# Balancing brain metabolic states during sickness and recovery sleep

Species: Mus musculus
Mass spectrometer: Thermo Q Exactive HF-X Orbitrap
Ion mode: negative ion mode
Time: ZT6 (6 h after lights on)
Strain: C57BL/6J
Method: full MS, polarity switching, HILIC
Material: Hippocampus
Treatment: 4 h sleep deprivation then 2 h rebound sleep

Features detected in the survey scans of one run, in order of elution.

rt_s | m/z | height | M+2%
891 | 143.108 | 3.2e6 | -
892 | 374.866 | 8.6e5 | -
893 | 143.108 | 2.9e6 | -
893 | 129.092 | 2.2e6 | -
893 | 73.029 | 1.9e6 | -
895 | 158.925 | 4.5e5 | -
896 | 84.009 | 1.5e6 | -
896 | 171.139 | 1.4e6 | -
896 | 174.952 | 1.2e6 | -
897 | 219.175 | 3.4e6 | -
900 | 101.061 | 4.3e6 | -
900 | 121.029 | 4.0e6 | -
900 | 73.029 | 1.7e6 | -
901 | 87.045 | 3.2e6 | -
901 | 174.976 | 6.9e5 | -
902 | 94.981 | 4.3e6 | -
903 | 73.029 | 1.8e6 | -
903 | 174.961 | 1.2e6 | -
904 | 94.990 | 3.2e6 | -
904 | 129.092 | 2.3e6 | -
904 | 112.052 | 1.6e6 | -
904 | 174.937 | 7.4e5 | -
905 | 143.108 | 2.9e6 | -
908 | 176.961 | 2.1e6 | -
909 | 129.092 | 2.4e6 | -
909 | 174.937 | 1.1e6 | -
910 | 94.981 | 4.7e6 | -
910 | 112.051 | 1.6e6 | -
910 | 196.938 | 1.4e6 | -
910 | 165.019 | 3.4e5 | -
912 | 121.029 | 3.9e6 | -
912 | 96.969 | 2.3e6 | -
913 | 143.108 | 2.8e6 | -
915 | 94.990 | 2.8e6 | -
917 | 219.175 | 3.1e6 | -
917 | 129.092 | 2.2e6 | -
917 | 392.877 | 1.5e6 | -
918 | 143.108 | 2.9e6 | -
918 | 174.975 | 1.2e6 | -
918 | 174.952 | 1.2e6 | -
918 | 156.962 | 3.7e5 | -
920 | 129.092 | 2.3e6 | -
921 | 87.045 | 3.3e6 | -
921 | 143.108 | 2.9e6 | -
921 | 174.974 | 4.9e5 | -
922 | 84.009 | 1.6e6 | -
922 | 174.937 | 1.1e6 | -
922 | 174.952 | 9.8e5 | -
923 | 129.092 | 2.2e6 | -
924 | 78.959 | 4.0e6 | -
924 | 121.029 | 3.7e6 | -
924 | 176.961 | 2.0e6 | -
924 | 73.029 | 1.9e6 | -
924 | 89.024 | 1.1e6 | -
924 | 358.906 | 7.7e5 | -
924 | 234.936 | 6.7e5 | -
924 | 165.019 | 3.3e5 | -
927 | 96.969 | 2.4e6 | -
927 | 174.938 | 1.1e6 | -
928 | 214.936 | 1.4e6 | -
929 | 143.108 | 3.0e6 | -
930 | 156.961 | 3.9e5 | -
931 | 138.019 | 3.8e6 | -
931 | 219.175 | 3.2e6 | -
931 | 87.045 | 3.0e6 | -
931 | 94.990 | 2.5e6 | -
931 | 129.092 | 2.2e6 | -
931 | 96.969 | 2.2e6 | -
931 | 196.938 | 1.6e6 | -
931 | 95.980 | 4.5e5 | -
931 | 252.934 | 4.4e5 | -
932 | 157.123 | 3.9e6 | -
933 | 115.040 | 8.6e5 | -
935 | 174.952 | 1.0e6 | -
935 | 350.909 | 3.3e5 | -
935 | 350.910 | 3.3e5 | -
936 | 94.990 | 2.5e6 | -
937 | 78.959 | 3.6e6 | -
937 | 129.092 | 2.4e6 | -
937 | 174.939 | 8.2e5 | -
938 | 219.175 | 3.1e6 | -
938 | 174.961 | 9.8e5 | -
938 | 174.951 | 5.9e5 | -
939 | 87.045 | 2.9e6 | -
939 | 801.822 | 3.4e5 | -
940 | 93.034 | 3.7e6 | -
940 | 84.009 | 1.7e6 | -
940 | 174.975 | 1.0e6 | -
941 | 548.866 | 3.9e6 | 3
941 | 724.832 | 8.2e5 | -
941 | 174.939 | 6.8e5 | -
941 | 735.822 | 3.5e5 | -
943 | 87.045 | 3.0e6 | -
943 | 746.814 | 6.5e5 | -
943 | 647.840 | 3.6e5 | -
943 | 636.849 | 3.4e5 | -
944 | 121.029 | 3.7e6 | -
944 | 570.848 | 2.3e6 | -
944 | 234.923 | 1.4e6 | -
944 | 768.796 | 4.6e5 | -
944 | 790.778 | 3.8e5 | -
945 | 91.022 | 4.6e6 | -
945 | 416.866 | 3.8e6 | -
945 | 394.884 | 3.8e6 | 2
945 | 592.831 | 1.8e6 | -
945 | 614.813 | 1.3e6 | -
945 | 122.967 | 9.6e5 | -
946 | 218.920 | 3.0e6 | -
946 | 438.848 | 2.7e6 | -
946 | 460.830 | 2.0e6 | -
946 | 636.795 | 1.3e6 | -
946 | 427.857 | 8.6e5 | -
946 | 116.928 | 8.1e5 | -
946 | 680.758 | 7.5e5 | -
946 | 537.822 | 6.6e5 | -
946 | 559.803 | 5.9e5 | -
946 | 548.813 | 5.6e5 | -
946 | 478.841 | 5.1e5 | -
946 | 328.884 | 5.1e5 | -
946 | 570.795 | 4.0e5 | -
946 | 339.875 | 3.7e5 | -
947 | 228.932 | 3.7e6 | -
947 | 392.857 | 1.0e6 | -
947 | 403.848 | 8.9e5 | -
947 | 291.899 | 7.1e5 | -
947 | 535.795 | 6.2e5 | -
947 | 414.839 | 6.2e5 | -
947 | 471.821 | 5.7e5 | -
947 | 359.872 | 5.7e5 | -
947 | 500.823 | 5.6e5 | -
947 | 544.813 | 5.4e5 | -
947 | 482.812 | 5.4e5 | -
947 | 702.741 | 4.9e5 | -
947 | 524.803 | 4.6e5 | -
947 | 603.768 | 4.6e5 | -
947 | 592.777 | 4.4e5 | -
947 | 546.786 | 4.4e5 | -
947 | 412.854 | 4.3e5 | -
947 | 588.777 | 4.3e5 | -
947 | 302.890 | 3.3e5 | -
948 | 399.849 | 1.6e6 | -
948 | 346.867 | 1.6e6 | -
948 | 388.858 | 1.3e6 | -
948 | 467.821 | 1.1e6 | -
948 | 335.876 | 1.1e6 | -
948 | 478.812 | 9.6e5 | -
948 | 456.831 | 8.9e5 | -
948 | 531.795 | 8.5e5 | -
948 | 520.804 | 8.4e5 | -
948 | 366.863 | 6.2e5 | -
948 | 566.794 | 5.2e5 | -
948 | 573.786 | 4.5e5 | -
948 | 604.774 | 4.5e5 | -
948 | 599.768 | 4.2e5 | -
948 | 610.758 | 3.7e5 | -
949 | 452.831 | 1.7e6 | -
949 | 419.845 | 1.4e6 | -
949 | 505.813 | 1.3e6 | -
949 | 472.827 | 1.1e6 | -
949 | 525.809 | 1.1e6 | -
949 | 584.777 | 6.8e5 | -
949 | 657.756 | 4.4e5 | -
949 | 637.760 | 4.1e5 | -
949 | 551.791 | 4.0e5 | -
949 | 743.725 | 3.7e5 | -
949 | 690.742 | 3.5e5 | -
950 | 206.950 | 2.2e6 | -
950 | 340.881 | 2.1e6 | -
950 | 320.885 | 1.5e6 | -
950 | 166.994 | 1.4e6 | -
950 | 558.795 | 1.4e6 | -
950 | 664.760 | 1.0e6 | -
950 | 631.774 | 9.4e5 | -
950 | 611.778 | 8.0e5 | -
950 | 600.787 | 5.7e5 | -
950 | 578.792 | 4.9e5 | -
952 | 393.863 | 3.3e6 | -
952 | 426.849 | 3.2e6 | -
952 | 446.846 | 2.7e6 | -
952 | 479.831 | 2.3e6 | -
952 | 585.796 | 2.0e6 | -
952 | 638.778 | 1.6e6 | -
952 | 552.810 | 1.6e6 | -
952 | 691.761 | 1.3e6 | -
952 | 536.813 | 1.2e6 | -
952 | 605.792 | 1.1e6 | -
952 | 658.775 | 1.1e6 | -
952 | 499.828 | 9.4e5 | -
952 | 770.725 | 7.7e5 | -
952 | 532.814 | 6.6e5 | -
952 | 717.742 | 6.0e5 | -
952 | 753.404 | 4.6e5 | -
952 | 642.779 | 4.5e5 | -
952 | 684.756 | 4.4e5 | -
952 | 788.725 | 4.3e5 | -
952 | 647.439 | 4.1e5 | -
952 | 766.735 | 4.0e5 | -
952 | 678.091 | 3.6e5 | -
952 | 790.720 | 3.6e5 | -
952 | 468.840 | 3.6e5 | -
952 | 612.117 | 3.5e5 | -
953 | 145.983 | 1.8e6 | -
953 | 521.823 | 1.2e6 | -
953 | 711.757 | 9.6e5 | -
953 | 700.761 | 7.9e5 | -
953 | 643.449 | 5.0e5 | -
953 | 731.413 | 4.3e5 | -
953 | 817.721 | 4.2e5 | -
953 | 806.725 | 3.7e5 | -
955 | 94.990 | 2.6e6 | -
955 | 744.743 | 9.1e5 | -
955 | 736.083 | 7.8e5 | -
955 | 764.739 | 7.2e5 | -
955 | 797.725 | 6.9e5 | -
955 | 714.092 | 6.4e5 | -
955 | 627.788 | 5.3e5 | -
955 | 771.404 | 5.1e5 | -
955 | 594.796 | 4.3e5 | -
955 | 109.041 | 3.5e5 | -
956 | 115.076 | 4.4e6 | -
956 | 791.740 | 1.1e6 | -
956 | 665.440 | 7.3e5 | -
956 | 696.770 | 5.7e5 | -
956 | 784.735 | 4.7e5 | -
956 | 420.864 | 4.0e5 | -
956 | 838.057 | 3.9e5 | -
956 | 850.707 | 3.8e5 | -
956 | 842.047 | 3.5e5 | -
956 | 820.057 | 3.4e5 | -
957 | 718.762 | 3.2e6 | -
957 | 824.726 | 2.6e6 | -
957 | 162.964 | 7.0e5 | -
957 | 648.118 | 6.0e5 | -
957 | 732.092 | 5.9e5 | -
957 | 295.405 | 5.8e5 | -
957 | 767.414 | 5.2e5 | -
957 | 749.413 | 5.0e5 | -
957 | 580.312 | 4.2e5 | -
957 | 234.917 | 4.0e5 | -
957 | 296.919 | 3.6e5 | -
958 | 373.867 | 3.1e6 | -
958 | 559.814 | 2.9e6 | -
958 | 632.793 | 2.2e6 | -
958 | 738.758 | 1.8e6 | -
958 | 526.828 | 1.1e6 | -
958 | 683.440 | 1.1e6 | -
958 | 654.788 | 8.0e5 | -
958 | 287.899 | 7.7e5 | -
958 | 802.735 | 7.5e5 | -
958 | 789.405 | 7.2e5 | -
958 | 190.955 | 6.7e5 | -
958 | 386.859 | 4.8e5 | -
958 | 204.970 | 4.6e5 | -
958 | 630.118 | 4.4e5 | -
958 | 560.316 | 4.4e5 | -
958 | 683.774 | 4.2e5 | -
959 | 236.931 | 3.6e6 | -
959 | 94.991 | 2.7e6 | -
959 | 579.811 | 2.6e6 | -
959 | 324.885 | 2.6e6 | -
959 | 665.779 | 2.5e6 | -
959 | 298.905 | 2.4e6 | -
959 | 430.849 | 2.2e6 | -
959 | 202.952 | 2.1e6 | -
959 | 314.900 | 1.7e6 | -
959 | 470.841 | 1.6e6 | -
959 | 453.850 | 1.5e6 | -
959 | 484.850 | 1.4e6 | -
959 | 368.383 | 1.4e6 | -
959 | 771.744 | 1.3e6 | -
959 | 613.298 | 7.4e5 | -
959 | 342.895 | 6.8e5 | -
959 | 378.886 | 6.8e5 | -
959 | 256.927 | 6.0e5 | -
959 | 844.722 | 5.6e5 | -
959 | 100.002 | 5.3e5 | -
959 | 877.708 | 5.2e5 | -
959 | 83.725 | 4.6e5 | -
959 | 73.727 | 4.2e5 | -
959 | 100.218 | 4.2e5 | -
959 | 686.277 | 4.1e5 | -
959 | 666.281 | 4.0e5 | -
959 | 903.690 | 3.9e5 | -
959 | 897.704 | 3.8e5 | -
959 | 84.991 | 3.7e5 | -
959 | 83.726 | 3.5e5 | -
959 | 338.898 | 3.4e5 | -
960 | 94.980 | 4.3e6 | -
960 | 145.983 | 3.4e6 | -
960 | 364.877 | 3.1e6 | -
960 | 546.825 | 2.5e6 | -
960 | 685.775 | 2.2e6 | -
960 | 124.001 | 1.7e6 | -
960 | 348.387 | 1.3e6 | -
960 | 356.904 | 1.3e6 | -
960 | 930.691 | 1.1e6 | -
960 | 401.369 | 1.0e6 | -
960 | 754.083 | 8.6e5 | -
960 | 246.942 | 7.3e5 | -
960 | 678.770 | 7.3e5 | -
960 | 250.940 | 7.1e5 | -
960 | 302.903 | 6.7e5 | -
960 | 719.263 | 4.2e5 | -
960 | 652.790 | 3.8e5 | -
960 | 873.379 | 3.3e5 | -
962 | 91.022 | 4.5e6 | -
962 | 115.076 | 4.4e6 | -
962 | 157.123 | 3.9e6 | -
962 | 129.092 | 2.3e6 | -
962 | 162.956 | 9.3e5 | -
962 | 122.970 | 4.6e5 | -
962 | 895.368 | 3.9e5 | -
962 | 188.919 | 3.7e5 | -
962 | 188.943 | 3.7e5 | -
962 | 188.944 | 3.6e5 | -
963 | 143.108 | 3.3e6 | -
963 | 100.994 | 6.7e5 | -
963 | 122.965 | 5.2e5 | -
963 | 150.962 | 3.8e5 | -
963 | 162.965 | 3.7e5 | -
964 | 101.061 | 3.8e6 | -
964 | 280.921 | 1.2e6 | -
964 | 726.749 | 6.1e5 | -
964 | 567.801 | 4.7e5 | -
964 | 746.745 | 4.2e5 | -
964 | 779.731 | 3.6e5 | -
965 | 138.019 | 3.4e6 | -
965 | 355.873 | 2.3e6 | -
965 | 408.855 | 2.3e6 | -
965 | 620.783 | 9.3e5 | -
965 | 401.850 | 8.8e5 | -
965 | 640.780 | 8.1e5 | -
965 | 693.762 | 7.2e5 | -
965 | 673.766 | 6.9e5 | -
965 | 587.798 | 6.8e5 | -
965 | 487.818 | 5.8e5 | -
965 | 461.837 | 5.1e5 | -
965 | 613.779 | 4.7e5 | -
965 | 593.783 | 4.6e5 | -
965 | 699.748 | 4.1e5 | -
965 | 122.970 | 3.8e5 | -
965 | 666.762 | 3.8e5 | -
966 | 78.959 | 3.0e6 | -
966 | 456.834 | 2.0e6 | -
966 | 375.869 | 1.8e6 | -
966 | 522.806 | 1.2e6 | -
966 | 434.836 | 1.0e6 | -
966 | 628.770 | 9.8e5 | -
966 | 156.952 | 9.5e5 | -
966 | 381.854 | 8.0e5 | -
966 | 734.735 | 5.5e5 | -
966 | 562.799 | 5.4e5 | -
966 | 454.832 | 5.4e5 | -
966 | 486.815 | 4.7e5 | -
966 | 302.890 | 4.0e5 | -
966 | 552.787 | 3.5e5 | -
966 | 500.824 | 3.4e5 | -
967 | 95.986 | 1.7e6 | -
967 | 89.024 | 9.7e5 | -
967 | 288.895 | 9.7e5 | -
967 | 363.860 | 9.1e5 | -
967 | 538.780 | 8.3e5 | -
967 | 340.858 | 7.3e5 | -
967 | 383.856 | 7.1e5 | -
967 | 284.898 | 6.9e5 | -
967 | 442.823 | 6.5e5 | -
967 | 495.805 | 5.9e5 | -
967 | 446.823 | 5.4e5 | -
967 | 409.837 | 4.6e5 | -
967 | 578.772 | 4.0e5 | -
967 | 314.879 | 3.8e5 | -
967 | 100.994 | 3.5e5 | -
968 | 366.844 | 2.9e6 | -
968 | 432.815 | 2.6e6 | -
968 | 274.887 | 1.8e6 | -
968 | 472.808 | 1.0e6 | -
968 | 380.851 | 7.2e5 | -
968 | 371.846 | 6.1e5 | -
968 | 222.924 | 4.6e5 | -
968 | 368.842 | 4.5e5 | -
968 | 266.914 | 4.0e5 | -
968 | 180.932 | 4.0e5 | -
968 | 434.813 | 3.3e5 | -
969 | 326.851 | 4.6e6 | -
969 | 118.958 | 2.9e6 | -
969 | 234.894 | 1.9e6 | -
969 | 448.790 | 1.7e6 | -
969 | 162.947 | 1.5e6 | -
969 | 488.782 | 7.1e5 | -
969 | 244.932 | 6.9e5 | -
969 | 328.850 | 5.9e5 | -
969 | 396.825 | 4.9e5 | -
969 | 356.832 | 4.7e5 | -
969 | 554.754 | 4.6e5 | -
969 | 384.816 | 4.6e5 | -
969 | 174.952 | 4.2e5 | -
971 | 101.061 | 3.5e6 | -
971 | 200.942 | 2.1e6 | -
971 | 382.818 | 1.9e6 | -
971 | 156.952 | 1.5e6 | -
